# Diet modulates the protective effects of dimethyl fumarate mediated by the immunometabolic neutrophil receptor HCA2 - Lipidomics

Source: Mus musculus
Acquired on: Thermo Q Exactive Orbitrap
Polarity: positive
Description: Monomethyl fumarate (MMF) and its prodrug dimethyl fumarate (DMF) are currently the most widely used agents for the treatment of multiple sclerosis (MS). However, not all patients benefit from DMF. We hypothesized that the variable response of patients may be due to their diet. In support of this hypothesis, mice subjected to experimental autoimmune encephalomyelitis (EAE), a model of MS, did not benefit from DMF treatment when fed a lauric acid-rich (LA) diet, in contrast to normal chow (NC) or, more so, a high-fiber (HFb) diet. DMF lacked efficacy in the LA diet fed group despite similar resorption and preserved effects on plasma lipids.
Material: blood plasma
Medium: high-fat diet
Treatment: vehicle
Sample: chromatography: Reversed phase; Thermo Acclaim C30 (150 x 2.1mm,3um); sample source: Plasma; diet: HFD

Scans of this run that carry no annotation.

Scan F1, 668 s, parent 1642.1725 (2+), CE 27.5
'286.441','65'
'500.240','56'
'625.523','78'
'649.514','79'
'677.234','67'
'731.318','66'
'764.542','65'
'851.068','73'
'1376.268','79'
'1376.938','84'
'1546.032','100'
'1599.139','96'
'1599.543','83'
'1980.481','95'

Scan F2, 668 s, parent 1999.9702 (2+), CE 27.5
'603.537','15'
'604.532','4'
'625.518','70'
'626.521','20'
'649.518','25'
'650.526','6'
'749.511','61'
'750.513','18'
'773.511','16'
'808.585','100'
'809.587','33'
'832.586','21'
'833.592','6'
'1594.157','6'

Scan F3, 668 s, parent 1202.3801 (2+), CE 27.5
'184.074','16'
'465.239','5'
'603.537','25'
'604.545','11'
'625.519','100'
'626.522','60'
'627.528','6'
'749.511','61'
'750.516','41'
'751.524','6'
'808.587','67'
'809.590','51'
'810.592','10'
'2034.854','5'

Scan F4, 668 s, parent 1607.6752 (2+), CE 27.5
'603.540','26'
'625.520','100'
'626.525','43'
'649.515','50'
'650.527','22'
'749.512','74'
'750.518','37'
'773.514','26'
'774.517','15'
'808.583','95'
'809.589','48'
'810.594','17'
'832.592','25'
'833.590','17'

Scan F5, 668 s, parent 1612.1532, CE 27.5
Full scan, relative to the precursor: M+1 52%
'117.654','13'
'122.826','11'
'140.354','13'
'184.074','100'
'196.544','16'
'198.089','27'
'220.187','16'
'352.958','18'
'465.051','22'
'600.545','20'
'1368.447','28'

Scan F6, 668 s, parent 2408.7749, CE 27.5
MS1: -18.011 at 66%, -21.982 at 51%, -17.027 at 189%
'184.074','100'
'198.090','8'
'236.547','8'
'507.441','14'
'507.508','15'
'603.535','13'
'604.529','9'
'625.520','24'
'626.517','14'
'749.521','16'
'809.590','25'
'1273.635','10'
'1543.763','11'
'1562.877','12'

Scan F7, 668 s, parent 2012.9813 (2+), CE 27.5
'625.518','75'
'626.525','23'
'649.521','41'
'650.523','21'
'651.530','22'
'749.512','47'
'750.508','26'
'773.517','43'
'808.586','100'
'809.588','44'
'832.588','45'
'833.587','33'
'1713.166','16'
'2283.699','18'

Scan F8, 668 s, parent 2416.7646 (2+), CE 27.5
'625.520','63'
'674.112','32'
'749.514','58'
'808.585','100'
'809.592','43'
'832.588','39'
'1010.251','30'
'1113.421','34'
'2134.894','38'
'2449.457','41'
'3326.820','48'

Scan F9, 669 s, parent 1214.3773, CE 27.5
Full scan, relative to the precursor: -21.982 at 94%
'86.097','23'
'91.947','18'
'91.953','100'
'146.982','56'
'239.104','11'
'625.518','21'
'626.522','18'
'649.516','18'
'749.509','17'

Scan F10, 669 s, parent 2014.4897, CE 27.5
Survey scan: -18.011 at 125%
'146.982','28'
'168.949','13'
'174.896','12'
'184.074','100'
'193.214','11'
'286.120','14'
'365.178','16'
'625.526','22'
'626.524','26'
'659.174','18'
'749.512','19'
'808.590','37'
'809.587','27'
'1465.573','23'

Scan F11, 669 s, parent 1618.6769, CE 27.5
'146.982','51'
'184.073','12'
'465.242','9'
'603.532','16'
'625.519','62'
'626.523','10'
'627.540','14'
'649.519','100'
'749.514','30'
'773.516','27'
'808.592','17'
'832.596','15'
'836.600','9'
'1406.871','9'

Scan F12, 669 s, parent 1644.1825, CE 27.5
'132.742','33'
'171.346','40'
'184.074','100'
'199.875','38'
'265.663','46'
'307.491','49'
'411.015','65'
'455.709','63'
'791.063','59'
'1060.446','67'
'1172.512','75'

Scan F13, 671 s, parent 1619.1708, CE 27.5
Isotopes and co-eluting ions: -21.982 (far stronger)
'146.982','55'
'184.073','82'
'234.999','24'
'446.211','22'
'455.017','21'
'625.521','62'
'626.522','39'
'649.519','100'
'650.528','68'
'708.180','27'
'773.517','73'
'792.247','26'
'808.585','34'
'1503.833','27'

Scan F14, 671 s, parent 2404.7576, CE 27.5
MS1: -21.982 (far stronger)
'184.074','20'
'198.090','20'
'625.516','100'
'626.524','25'
'649.519','49'
'710.774','24'
'749.515','62'
'773.508','23'
'808.586','96'
'809.595','31'
'832.597','26'
'1804.800','29'
'2088.369','26'
'2240.340','24'

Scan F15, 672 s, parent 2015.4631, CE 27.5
'184.074','100'
'195.531','14'
'222.325','14'
'227.625','13'
'237.277','15'
'252.952','13'
'321.138','14'
'438.221','13'
'488.800','15'
'533.047','16'
'604.542','15'
'1227.110','20'
'1572.219','22'
'1796.092','20'

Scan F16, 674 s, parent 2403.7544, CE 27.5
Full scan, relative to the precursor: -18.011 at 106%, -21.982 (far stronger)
'184.074','75'
'198.090','33'
'301.829','31'
'352.266','28'
'379.105','27'
'387.673','28'
'507.683','45'
'625.517','100'
'626.530','35'
'749.520','49'
'808.591','89'
'1482.807','42'
'1715.493','39'

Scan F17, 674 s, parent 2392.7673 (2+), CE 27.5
'603.542','14'
'625.518','64'
'626.523','14'
'649.522','12'
'650.527','6'
'749.513','50'
'750.514','13'
'773.509','12'
'800.618','5'
'808.585','100'
'809.589','28'
'832.584','15'
'1594.167','10'
'1595.176','6'

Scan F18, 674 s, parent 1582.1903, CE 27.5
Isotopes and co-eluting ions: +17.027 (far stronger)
'125.000','3'
'146.982','4'
'170.034','3'
'184.074','100'
'185.077','4'
'213.715','3'
'263.761','4'
'293.585','3'
'398.935','4'
'435.701','4'
'484.384','4'
'625.523','5'
'749.521','5'
'1139.394','5'

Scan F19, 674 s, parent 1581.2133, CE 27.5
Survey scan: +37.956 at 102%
'111.202','3'
'116.126','2'
'119.786','3'
'127.555','3'
'173.193','4'
'184.074','100'
'185.077','5'
'186.214','3'
'191.697','3'
'346.248','5'
'531.669','5'
'546.459','6'
'1379.395','6'

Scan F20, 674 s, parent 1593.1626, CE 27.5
'127.219','11'
'128.629','9'
'139.173','9'
'146.982','43'
'151.006','9'
'166.333','12'
'184.074','85'
'268.091','14'
'436.692','16'
'502.332','26'
'603.534','27'
'625.514','100'
'749.514','49'
'808.588','47'

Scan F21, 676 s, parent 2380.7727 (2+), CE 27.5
'465.236','1'
'603.537','11'
'604.539','2'
'625.518','53'
'626.522','13'
'749.511','51'
'750.514','14'
'800.618','5'
'808.585','100'
'809.588','27'
'810.593','2'
'1594.182','10'
'1595.185','6'
'1596.193','1'

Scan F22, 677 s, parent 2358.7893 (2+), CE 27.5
'524.377','2'
'603.541','1'
'626.524','1'
'749.509','1'
'786.603','100'
'787.607','27'
'800.617','6'
'801.625','1'
'809.598','2'
'1193.483','1'
'1572.200','25'
'1573.197','16'
'1574.206','2'
'1858.333','1'

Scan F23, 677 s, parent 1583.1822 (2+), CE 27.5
'502.332','13'
'506.365','5'
'603.537','19'
'625.518','82'
'626.524','18'
'749.512','62'
'750.516','14'
'786.603','43'
'787.607','12'
'800.623','5'
'808.585','100'
'809.588','27'
'1190.388','4'
'1572.205','6'

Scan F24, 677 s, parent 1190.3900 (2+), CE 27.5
'184.074','100'
'185.076','4'
'198.089','3'
'538.789','3'
'603.542','5'
'625.518','28'
'626.522','8'
'732.722','3'
'749.510','21'
'750.516','6'
'786.604','12'
'808.589','25'
'809.594','12'
'1909.680','4'

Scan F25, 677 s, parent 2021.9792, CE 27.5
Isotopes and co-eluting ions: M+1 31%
'146.982','35'
'184.074','15'
'198.089','9'
'603.539','26'
'604.537','6'
'625.519','100'
'626.522','24'
'749.511','60'
'750.512','19'
'808.584','68'
'809.587','24'
'810.586','6'
'1152.560','7'
'1627.126','6'

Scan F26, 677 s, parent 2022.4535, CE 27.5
'146.982','39'
'184.073','9'
'198.089','9'
'603.537','28'
'604.539','6'
'625.518','100'
'626.521','35'
'627.526','7'
'749.510','46'
'750.518','19'
'751.520','5'
'808.584','61'
'809.588','26'
'1940.166','5'

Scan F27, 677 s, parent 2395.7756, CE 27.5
'184.074','48'
'198.090','26'
'603.538','23'
'625.518','100'
'626.522','70'
'627.527','20'
'649.520','16'
'650.524','12'
'749.513','67'
'750.515','47'
'751.522','14'
'808.588','65'
'809.587','58'
'810.594','18'

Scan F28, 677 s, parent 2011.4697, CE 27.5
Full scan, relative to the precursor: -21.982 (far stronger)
'146.982','35'
'178.782','16'
'184.073','100'
'299.376','20'
'625.519','44'
'626.515','28'
'808.581','38'

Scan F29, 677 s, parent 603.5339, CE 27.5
'67.055','55'
'69.070','57'
'81.070','97'
'83.086','53'
'91.948','50'
'91.954','80'
'95.086','100'
'97.101','39'
'109.102','69'
'121.102','54'
'123.117','33'
'258.136','39'
'423.955','35'
'603.541','58'

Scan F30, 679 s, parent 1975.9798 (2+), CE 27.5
'603.535','12'
'625.519','61'
'626.523','16'
'749.512','52'
'750.514','16'
'786.603','43'
'787.604','13'
'800.614','7'
'808.585','100'
'809.588','30'
'1572.213','5'
'1573.196','5'
'1594.189','7'
'1595.175','7'

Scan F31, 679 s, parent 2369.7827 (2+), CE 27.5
'603.538','8'
'625.518','48'
'626.523','14'
'749.513','47'
'750.511','14'
'786.604','35'
'787.607','12'
'800.615','5'
'808.585','100'
'809.589','35'
'810.595','6'
'1572.186','7'
'1594.182','15'
'1595.190','8'

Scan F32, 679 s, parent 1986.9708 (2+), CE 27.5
'465.238','2'
'603.537','15'
'604.541','4'
'625.519','70'
'626.522','18'
'749.512','60'
'750.515','18'
'751.517','2'
'800.619','4'
'808.585','100'
'809.588','32'
'810.592','4'
'1594.182','7'
'1595.178','5'

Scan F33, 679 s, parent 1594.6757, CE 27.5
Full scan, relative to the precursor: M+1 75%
'146.982','52'
'184.074','4'
'188.009','1'
'198.090','7'
'465.239','5'
'469.272','1'
'603.536','27'
'604.542','4'
'625.518','100'
'626.521','14'
'749.512','54'
'750.514','7'
'808.585','49'
'809.590','9'

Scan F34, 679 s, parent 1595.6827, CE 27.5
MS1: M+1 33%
'146.982','79'
'184.074','56'
'198.090','11'
'465.240','6'
'603.537','27'
'604.540','19'
'625.518','100'
'626.522','69'
'627.525','8'
'749.512','50'
'750.515','36'
'808.584','42'
'809.589','41'
'810.594','5'

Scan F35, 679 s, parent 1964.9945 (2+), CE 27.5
'281.335','2'
'502.341','2'
'625.522','5'
'786.603','100'
'787.605','35'
'788.620','2'
'800.619','4'
'808.582','5'
'1178.530','2'
'1283.284','3'
'1572.213','20'
'1573.198','18'
'1780.095','3'
'2418.733','3'

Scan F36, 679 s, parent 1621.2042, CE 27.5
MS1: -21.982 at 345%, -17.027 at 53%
'146.982','14'
'184.074','100'
'185.077','5'
'198.089','5'
'586.674','4'
'603.544','5'
'625.520','9'
'626.524','9'
'651.527','5'
'750.519','5'
'751.524','5'
'810.592','7'
'1114.101','5'
'1215.957','6'

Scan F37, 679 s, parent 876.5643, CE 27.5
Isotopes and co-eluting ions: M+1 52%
'64.926','4'
'71.074','4'
'82.087','3'
'86.097','30'
'91.949','11'
'91.955','9'
'146.982','100'
'164.926','4'
'230.207','4'
'603.536','24'
'625.519','81'
'749.515','31'
'808.587','24'

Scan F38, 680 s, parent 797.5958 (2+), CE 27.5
'125.000','3'
'125.149','1'
'128.729','1'
'183.335','2'
'184.074','100'
'185.077','14'
'263.617','2'
'371.476','2'
'502.332','3'
'506.366','3'
'628.540','3'
'765.772','2'
'842.790','2'
'1097.400','3'

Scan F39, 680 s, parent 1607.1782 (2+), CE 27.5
'603.539','22'
'604.540','14'
'625.518','97'
'626.521','45'
'649.516','34'
'749.507','65'
'750.515','29'
'773.511','24'
'808.586','100'
'809.587','41'
'832.582','19'
'833.586','16'
'2549.195','9'
'2918.064','8'

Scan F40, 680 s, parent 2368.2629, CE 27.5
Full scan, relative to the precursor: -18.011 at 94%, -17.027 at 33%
'184.074','100'
'198.089','7'
'399.572','7'
'507.511','11'
'603.538','10'
'604.547','10'
'625.520','52'
'626.525','25'
'749.512','36'
'750.517','16'
'800.621','8'
'808.588','49'
'809.589','18'
'2107.857','10'

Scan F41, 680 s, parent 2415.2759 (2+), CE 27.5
'603.527','6'
'625.517','53'
'626.521','24'
'749.513','48'
'750.513','20'
'800.616','7'
'808.585','100'
'808.735','6'
'809.589','44'
'1594.185','13'
'1595.188','11'
'1596.188','6'
'1861.886','6'
'3471.684','7'

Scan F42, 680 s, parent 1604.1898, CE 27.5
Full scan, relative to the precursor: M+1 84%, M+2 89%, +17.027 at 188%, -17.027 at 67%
'111.271','2'
'146.982','6'
'160.328','2'
'171.358','2'
'175.331','2'
'184.074','100'
'234.223','3'
'234.402','3'
'300.637','3'
'325.063','3'
'337.860','3'
'418.375','3'
'625.525','4'
'749.510','6'

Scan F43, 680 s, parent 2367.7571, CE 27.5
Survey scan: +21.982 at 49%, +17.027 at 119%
'184.074','100'
'198.090','11'
'215.632','5'
'339.943','5'
'364.247','7'
'603.535','11'
'625.522','53'
'626.525','17'
'749.508','32'
'750.513','10'
'786.600','9'
'808.586','45'
'809.583','17'
'1037.763','10'

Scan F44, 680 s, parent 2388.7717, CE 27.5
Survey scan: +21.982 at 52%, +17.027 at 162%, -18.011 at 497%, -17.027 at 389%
'174.387','12'
'184.074','100'
'198.090','23'
'242.398','18'
'393.671','19'
'603.541','34'
'625.514','80'
'626.525','55'
'638.213','17'
'749.513','60'
'808.580','86'
'809.587','32'
'1202.081','23'
'1446.105','25'

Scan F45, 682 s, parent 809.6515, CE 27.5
'81.070','3'
'86.097','31'
'87.100','4'
'91.951','3'
'95.086','4'
'146.982','100'
'147.986','5'
'184.074','43'
'466.241','2'
'603.536','3'
'604.540','17'
'625.518','7'
'626.522','45'
'750.512','8'

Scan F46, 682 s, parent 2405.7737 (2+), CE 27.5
'603.539','12'
'625.517','64'
'626.525','30'
'627.524','9'
'649.523','18'
'749.508','55'
'750.506','28'
'773.516','9'
'808.586','100'
'809.582','52'
'810.593','14'
'832.586','19'
'833.595','8'
'1594.192','13'

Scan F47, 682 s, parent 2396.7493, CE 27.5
'184.074','45'
'198.089','17'
'603.541','25'
'604.542','15'
'625.519','100'
'626.525','53'
'627.529','18'
'649.522','24'
'650.518','17'
'749.512','52'
'750.517','40'
'808.584','84'
'809.590','39'
'810.596','17'

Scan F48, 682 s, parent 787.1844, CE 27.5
'86.097','4'
'91.949','1'
'125.000','1'
'184.074','100'
'185.077','3'

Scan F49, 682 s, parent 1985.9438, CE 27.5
'146.982','47'
'184.074','100'
'198.090','40'
'502.330','23'
'603.535','41'
'625.518','71'
'626.522','26'
'658.661','19'
'749.512','45'
'808.591','51'
'838.513','19'
'1440.927','20'
'1511.382','21'
'1524.095','19'

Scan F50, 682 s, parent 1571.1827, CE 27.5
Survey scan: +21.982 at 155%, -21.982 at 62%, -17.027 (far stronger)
'125.000','2'
'146.982','2'
'184.074','100'
'185.076','2'
'198.089','2'
'290.222','1'
'376.436','1'
'526.973','1'
'641.973','2'
'786.603','6'

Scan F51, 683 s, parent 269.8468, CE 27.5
'90.126','69'
'91.951','100'
'139.181','95'
'243.010','79'
'257.079','73'

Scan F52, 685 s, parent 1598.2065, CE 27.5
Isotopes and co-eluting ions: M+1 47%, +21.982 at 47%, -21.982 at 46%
'146.982','15'
'184.074','100'
'185.078','8'
'603.536','5'
'604.543','3'
'625.518','18'
'626.523','10'
'627.525','5'
'749.512','9'
'750.517','5'
'751.519','3'
'808.584','8'
'809.589','4'
'810.604','2'

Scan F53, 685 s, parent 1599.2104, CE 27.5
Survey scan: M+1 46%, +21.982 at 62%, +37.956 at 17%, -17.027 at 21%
'125.000','3'
'146.982','17'
'184.074','100'
'185.078','11'
'186.078','4'
'603.536','7'
'604.543','4'
'625.519','21'
'626.521','14'
'627.528','3'
'749.512','9'
'750.508','6'
'808.582','5'
'809.593','7'

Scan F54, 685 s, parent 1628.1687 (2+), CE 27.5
'603.538','19'
'604.545','7'
'625.519','67'
'626.521','29'
'737.857','5'
'749.512','59'
'750.517','27'
'808.585','100'
'809.590','44'
'810.588','6'
'847.914','4'
'1715.168','5'
'2580.077','5'
'3056.866','6'

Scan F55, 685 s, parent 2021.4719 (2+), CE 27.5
'603.537','15'
'625.519','73'
'626.524','19'
'749.512','74'
'750.512','14'
'761.808','5'
'800.620','7'
'808.585','100'
'809.587','29'
'1328.109','6'
'1594.191','15'
'1598.091','6'
'2225.957','7'
'3275.294','7'

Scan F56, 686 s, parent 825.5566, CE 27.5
'86.097','9'
'91.953','6'
'162.956','13'
'165.856','1'
'184.074','100'
'185.078','10'
'286.150','1'
'331.053','1'
'766.485','2'

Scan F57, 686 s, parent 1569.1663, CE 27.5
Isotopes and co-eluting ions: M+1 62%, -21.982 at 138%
'146.982','34'
'184.074','100'
'199.015','9'
'201.942','10'
'455.806','11'
'507.535','14'
'524.595','14'
'603.546','16'
'605.856','12'
'625.520','49'
'626.521','21'
'750.899','14'
'808.575','19'
'1509.091','15'

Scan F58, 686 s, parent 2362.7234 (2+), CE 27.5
'337.323','19'
'384.586','17'
'494.254','18'
'625.522','61'
'626.526','38'
'749.512','62'
'750.519','31'
'808.588','100'
'809.595','44'
'3649.387','27'

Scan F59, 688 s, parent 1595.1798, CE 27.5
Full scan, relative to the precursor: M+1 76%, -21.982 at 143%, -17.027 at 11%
'146.982','70'
'184.074','9'
'198.090','9'
'465.241','5'
'603.537','26'
'604.539','16'
'625.519','100'
'626.417','2'
'626.522','58'
'627.526','2'
'749.512','48'
'750.516','31'
'808.585','44'
'809.589','29'

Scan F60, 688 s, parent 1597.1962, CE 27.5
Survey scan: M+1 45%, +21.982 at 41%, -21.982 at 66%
'146.982','16'
'184.074','100'
'185.077','5'
'603.539','5'
'604.539','4'
'625.518','19'
'626.523','14'
'627.526','8'
'749.512','7'
'750.513','8'
'751.513','5'
'808.586','8'
'809.591','7'
'810.594','4'

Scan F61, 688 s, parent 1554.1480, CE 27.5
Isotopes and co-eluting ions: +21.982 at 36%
'125.000','3'
'184.074','100'
'625.519','1'
'786.605','5'

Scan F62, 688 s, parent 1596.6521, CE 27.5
'146.982','27'
'184.074','100'
'198.090','5'
'603.537','6'
'604.540','8'
'625.519','29'
'626.522','29'
'627.526','11'
'749.512','13'
'750.516','13'
'751.519','6'
'808.584','10'
'809.590','12'
'810.595','9'

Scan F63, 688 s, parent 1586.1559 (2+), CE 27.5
'217.279','7'
'441.290','9'
'603.537','18'
'625.519','81'
'626.526','24'
'749.515','63'
'750.516','34'
'786.605','18'
'808.584','100'
'809.588','40'
'810.594','15'
'870.331','8'
'2188.250','11'
'3076.110','11'

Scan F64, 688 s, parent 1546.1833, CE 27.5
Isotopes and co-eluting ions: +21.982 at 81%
'118.293','2'
'125.000','3'
'135.452','3'
'146.981','5'
'160.563','3'
'184.074','100'
'185.078','4'
'205.539','4'
'250.742','4'
'277.439','3'
'509.884','5'
'827.833','5'
'1063.470','5'
'1204.979','5'

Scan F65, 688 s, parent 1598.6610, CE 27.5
'125.000','3'
'146.982','17'
'184.074','100'
'185.077','9'
'603.539','7'
'625.519','23'
'626.522','9'
'627.524','6'
'749.512','11'
'750.516','3'
'808.587','9'
'809.592','3'
'810.594','3'
'811.597','3'

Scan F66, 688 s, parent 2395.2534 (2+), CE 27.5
'540.121','22'
'625.521','84'
'626.529','37'
'749.514','54'
'805.413','21'
'808.585','100'
'809.593','49'
'810.596','32'
'1077.158','26'
'1352.819','22'
'1353.190','22'
'3728.359','26'
'4477.288','27'
'4541.838','31'

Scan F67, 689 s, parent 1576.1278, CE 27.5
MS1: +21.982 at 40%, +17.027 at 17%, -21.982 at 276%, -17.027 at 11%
'125.000','3'
'146.982','28'
'184.074','100'
'185.078','12'
'186.078','7'
'282.632','3'
'355.432','3'
'410.740','3'
'603.532','14'
'625.518','51'
'626.516','3'
'749.510','26'
'786.585','3'
'808.581','26'

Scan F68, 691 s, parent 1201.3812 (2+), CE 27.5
'198.089','2'
'465.241','6'
'603.536','24'
'604.539','9'
'625.519','100'
'626.522','29'
'749.512','65'
'750.516','22'
'808.586','77'
'809.588','28'
'1003.076','2'
'1509.583','2'
'1522.299','2'
'1969.360','2'

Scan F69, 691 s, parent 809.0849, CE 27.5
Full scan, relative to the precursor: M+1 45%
'67.055','3'
'71.086','2'
'81.070','4'
'86.097','35'
'91.947','2'
'91.953','6'
'95.086','4'
'146.982','100'
'184.074','10'
'465.238','4'
'603.536','18'
'625.518','43'
'626.523','8'
'749.512','10'

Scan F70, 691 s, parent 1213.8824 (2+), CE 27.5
'507.145','10'
'603.539','30'
'625.519','100'
'626.520','33'
'649.517','76'
'650.523','23'
'749.510','66'
'750.520','27'
'773.504','34'
'808.584','85'
'809.588','18'
'832.589','34'
'833.590','15'
'869.197','10'

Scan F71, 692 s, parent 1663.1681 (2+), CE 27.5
'447.711','5'
'510.999','7'
'603.535','15'
'604.547','9'
'625.519','80'
'626.525','43'
'649.536','7'
'749.511','70'
'750.512','33'
'808.586','100'
'809.589','52'
'1127.013','7'
'2199.750','8'
'2605.205','11'

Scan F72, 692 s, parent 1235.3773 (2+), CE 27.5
'494.869','6'
'603.536','19'
'625.519','97'
'626.521','34'
'685.419','6'
'749.513','67'
'750.509','28'
'808.586','100'
'809.589','39'
'958.373','5'
'1491.479','7'
'1796.521','6'
'1965.648','7'
'2222.500','8'

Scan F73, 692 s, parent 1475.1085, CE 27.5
'134.170','17'
'146.982','100'
'370.171','19'
'389.658','16'
'452.374','18'
'512.169','17'
'519.424','15'
'603.535','23'
'625.521','87'
'626.519','39'
'626.763','20'
'749.506','33'
'808.576','20'
'1320.614','20'

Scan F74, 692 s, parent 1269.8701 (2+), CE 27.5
'253.588','10'
'280.435','12'
'281.485','11'
'282.289','12'
'468.723','12'
'578.200','14'
'603.539','20'
'625.520','91'
'749.509','66'
'750.516','30'
'808.584','100'
'809.588','32'
'983.411','14'
'1252.821','14'

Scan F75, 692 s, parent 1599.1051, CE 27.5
'146.982','21'
'184.074','100'
'185.076','6'
'186.078','4'
'260.048','4'
'289.077','4'
'324.967','4'
'406.082','4'
'506.616','4'
'603.536','7'
'625.520','18'
'626.523','13'
'749.509','10'
'808.584','7'

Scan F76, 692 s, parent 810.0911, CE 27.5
'86.097','9'
'146.982','21'
'147.986','1'
'184.074','100'
'604.541','3'
'625.520','2'
'626.522','8'
'627.520','1'
'750.519','2'

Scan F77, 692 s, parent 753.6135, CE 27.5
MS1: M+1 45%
'57.070','2'
'60.081','2'
'71.086','3'
'83.969','2'
'86.097','2'
'91.951','6'
'125.000','2'
'132.094','2'
'174.154','2'
'184.074','100'
'204.941','2'
'214.828','2'

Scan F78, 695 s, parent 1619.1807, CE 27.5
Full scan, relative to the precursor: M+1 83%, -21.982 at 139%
'146.982','100'
'184.074','43'
'603.536','27'
'625.518','93'
'626.522','51'
'649.519','79'
'650.522','43'
'749.517','43'
'750.517','35'
'773.517','40'
'774.517','33'
'808.596','55'
'809.589','37'
'833.589','24'

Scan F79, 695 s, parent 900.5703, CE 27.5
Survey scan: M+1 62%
'86.097','32'
'91.952','23'
'146.982','58'
'188.038','5'
'528.145','5'
'627.540','10'
'649.519','100'
'773.510','33'
'832.595','28'

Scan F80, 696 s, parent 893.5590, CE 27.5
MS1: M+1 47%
'86.097','53'
'91.949','17'
'91.955','19'
'146.982','100'
'248.008','9'
'314.917','9'
'332.839','9'
'603.535','17'
'625.517','83'
'703.318','10'
'710.578','78'
'730.043','9'
'749.512','51'
'808.577','37'

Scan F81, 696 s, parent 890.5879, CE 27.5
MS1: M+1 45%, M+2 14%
'80.056','11'
'86.097','32'
'91.950','40'
'146.982','100'
'184.074','27'
'603.536','31'
'625.517','88'
'649.519','28'
'749.512','33'

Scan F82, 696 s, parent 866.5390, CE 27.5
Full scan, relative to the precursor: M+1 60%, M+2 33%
'76.055','13'
'86.097','39'
'91.952','52'
'146.982','100'
'184.075','55'
'349.431','15'
'363.846','14'
'513.145','14'
'603.539','20'
'625.518','93'
'682.182','15'
'749.503','28'
'808.582','28'

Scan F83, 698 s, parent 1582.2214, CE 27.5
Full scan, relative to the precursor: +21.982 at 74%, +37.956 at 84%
'125.000','3'
'146.982','3'
'162.073','1'
'184.074','100'
'185.077','5'
'197.103','1'
'198.091','2'
'527.111','2'
'588.821','2'
'625.523','4'
'796.629','3'
'1014.073','2'
'1044.056','2'

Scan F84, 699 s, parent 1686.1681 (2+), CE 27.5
'400.868','29'
'467.605','30'
'625.509','50'
'662.458','35'
'675.539','100'
'677.544','31'
'799.527','59'
'800.535','37'
'801.534','39'
'808.597','47'
'858.599','68'
'859.604','45'
'860.609','32'
'1035.039','34'

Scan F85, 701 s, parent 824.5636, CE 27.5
'86.097','4'
'125.000','1'
'184.074','100'
'185.078','8'
'186.078','3'

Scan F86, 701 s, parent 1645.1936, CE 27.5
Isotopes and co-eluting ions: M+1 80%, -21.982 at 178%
'146.982','67'
'184.074','39'
'603.535','17'
'625.519','67'
'626.521','29'
'675.535','100'
'676.537','65'
'749.510','29'
'750.518','16'
'799.525','38'
'800.527','21'
'808.588','26'
'809.597','17'
'858.604','19'

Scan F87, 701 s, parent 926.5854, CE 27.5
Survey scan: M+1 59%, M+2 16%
'71.073','1'
'75.059','5'
'86.097','22'
'91.949','3'
'91.955','2'
'131.984','1'
'146.982','39'
'398.881','1'
'515.253','2'
'653.552','12'
'675.535','100'
'675.635','2'
'799.529','31'
'858.601','13'

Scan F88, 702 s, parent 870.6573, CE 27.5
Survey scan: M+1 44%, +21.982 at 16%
'86.097','4'
'91.947','3'
'91.954','10'
'104.108','2'
'172.920','1'
'183.838','1'
'184.074','100'
'184.098','2'
'224.052','1'
'346.777','2'
'635.581','1'
'673.693','1'

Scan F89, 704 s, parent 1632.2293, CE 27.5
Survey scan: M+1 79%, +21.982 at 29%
'125.000','3'
'146.982','3'
'184.074','100'
'198.089','3'
'248.551','1'
'562.870','1'
'590.087','1'
'675.539','6'
'757.512','1'
'786.483','1'
'796.623','4'
'836.621','2'
'858.610','2'
'1264.571','2'

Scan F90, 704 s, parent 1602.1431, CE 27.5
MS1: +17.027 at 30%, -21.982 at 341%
'115.320','4'
'132.949','4'
'140.621','6'
'146.983','23'
'169.597','6'
'183.862','5'
'184.074','59'
'185.078','12'
'280.894','6'
'675.533','100'
'799.528','47'
'858.609','28'

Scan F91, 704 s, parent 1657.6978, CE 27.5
'146.982','18'
'184.074','100'
'625.519','5'
'651.538','12'
'652.539','5'
'653.553','4'
'675.534','25'
'676.541','8'
'749.513','3'
'799.534','10'
'800.532','6'
'808.580','4'
'858.608','8'
'1234.816','4'
